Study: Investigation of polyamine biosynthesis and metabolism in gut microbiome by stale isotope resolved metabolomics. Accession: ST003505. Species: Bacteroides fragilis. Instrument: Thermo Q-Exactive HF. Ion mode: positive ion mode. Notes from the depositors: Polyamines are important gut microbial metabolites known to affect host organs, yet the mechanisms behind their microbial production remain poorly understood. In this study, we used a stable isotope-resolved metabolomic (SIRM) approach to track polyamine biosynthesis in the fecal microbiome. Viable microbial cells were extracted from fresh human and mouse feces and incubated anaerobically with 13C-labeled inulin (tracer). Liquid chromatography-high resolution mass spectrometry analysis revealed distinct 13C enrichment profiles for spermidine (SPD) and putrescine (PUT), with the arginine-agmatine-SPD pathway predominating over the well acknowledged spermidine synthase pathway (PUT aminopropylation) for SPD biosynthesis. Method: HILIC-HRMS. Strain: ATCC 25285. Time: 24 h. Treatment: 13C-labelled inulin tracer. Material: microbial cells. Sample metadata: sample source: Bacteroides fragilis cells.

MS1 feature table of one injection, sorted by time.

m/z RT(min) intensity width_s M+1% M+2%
104.0666 9.55 1.9e6 7 - -
59.0612 9.55 1.6e6 10 - -
134.0449 9.55 3.5e5 8 - -
104.0621 9.55 3.0e5 5 - -
404.2140 9.55 2.4e5 16 - -
104.1317 9.56 1.5e6 6 5 -
105.0681 9.57 1.4e6 3 - -
104.1884 9.57 2.4e5 7 - -
147.0958 9.58 3.7e5 12 - -
239.9996 9.58 2.9e5 16 - -
148.0605 9.60 1.1e6 34 - -
107.0811 9.61 1.1e6 5 - -
118.1230 9.61 6.3e5 17 - -
434.7174 9.61 3.5e5 19 - -
647.6402 9.61 2.9e5 12 - -
103.9975 9.62 8.8e5 13 - -
301.1395 9.62 5.3e5 14 - -
428.2014 9.62 2.7e5 16 - -
104.0582 9.62 2.1e5 10 - -
441.4053 9.62 2.3e6 35 29 6
205.0820 9.62 5.9e5 34 - -
314.0363 9.62 4.0e5 24 - -
201.0872 9.62 2.9e5 14 - -
297.1480 9.62 2.4e5 25 - -
160.1082 9.63 1.0e6 12 - -
276.1565 9.63 3.1e5 17 - -
104.0666 9.64 2.6e6 6 - -
104.0100 9.64 2.2e6 6 6 -
86.9981 9.64 3.8e5 6 - -
429.2458 9.64 2.9e5 11 - -
88.0482 9.65 2.4e6 3 - -
87.0639 9.67 2.4e6 4 - -
89.0707 9.67 2.6e5 9 - -
107.0811 9.68 1.2e6 5 - -
504.2489 9.68 2.9e5 10 - -
647.9740 9.68 2.2e5 13 - -
104.0594 9.70 4.7e5 3 - -
104.0810 9.70 4.6e5 5 - -
130.0865 9.70 2.7e5 18 - -
647.3064 9.70 2.6e5 33 - -
104.0670 9.71 2.4e6 9 - -
406.2065 9.71 4.6e5 8 53 -
107.0811 9.72 1.3e6 3 - -
103.9528 9.72 9.0e5 6 - -
104.1903 9.72 5.2e5 4 - -
90.0740 9.72 2.4e5 12 - -
245.1133 9.73 2.3e6 20 - -
104.1440 9.73 6.8e5 2 - -
248.1131 9.73 3.4e5 17 - -
108.0845 9.76 1.5e6 24 - -
271.1290 9.76 8.3e5 16 - -
267.1270 9.76 7.4e5 17 - -
246.1168 9.76 2.6e5 14 - -
446.1871 9.77 2.0e6 13 22 -
105.0681 9.77 1.8e6 11 - -
207.1341 9.77 8.2e5 21 - -
342.1397 9.77 7.7e5 15 20 -
432.6961 9.77 2.2e5 14 - -
107.0811 9.78 1.6e6 3 - -
105.0774 9.78 6.4e5 16 - -
80.0502 9.78 5.8e5 20 - -
128.0709 9.78 4.0e5 20 - -
358.2084 9.78 3.5e5 17 - -
89.0489 9.78 3.5e5 16 - -
284.6583 9.78 2.8e5 12 - -
279.6479 9.78 2.8e5 14 - -
285.1194 9.79 2.5e5 15 - -
68.0502 9.80 1.2e6 27 - -
104.0755 9.81 2.5e6 3 - -
104.0772 9.81 9.9e5 14 - -
103.9977 9.81 8.4e5 6 - -
304.8733 9.81 4.2e5 15 - -
107.0811 9.83 1.3e6 3 - -
86.0637 9.83 4.2e5 14 - -
270.0102 9.83 2.6e5 15 - -
82.0657 9.83 2.3e5 23 - -
104.3787 9.85 6.2e5 4 - -
101.0601 9.85 4.4e5 15 - -
103.7645 9.86 6.7e5 5 - -
86.0642 9.86 3.4e5 5 - -
104.0668 9.87 2.6e6 7 - -
288.1556 9.87 6.2e5 17 - -
104.0774 9.87 6.1e5 10 - -
562.2639 9.87 2.6e5 9 - -
198.0528 9.87 2.1e5 17 - -
76.0400 9.87 2.5e6 4 - -
104.1436 9.87 5.9e5 4 - -
383.6958 9.87 3.7e5 16 - -
86.0158 9.87 2.1e5 6 - -
104.1311 9.88 1.8e6 4 5 -
104.0099 9.88 1.7e6 6 - -
249.1083 9.88 5.1e5 14 - -
86.1059 9.88 2.7e5 6 - -
86.0152 9.88 2.3e5 14 - -
59.0612 9.89 1.5e6 20 - -
107.0811 9.89 1.0e6 2 - -
103.9979 9.89 8.9e5 4 - -
122.5867 9.90 1.2e6 22 - -
473.7155 9.91 3.1e5 8 - -
134.0450 9.92 7.6e5 11 - -
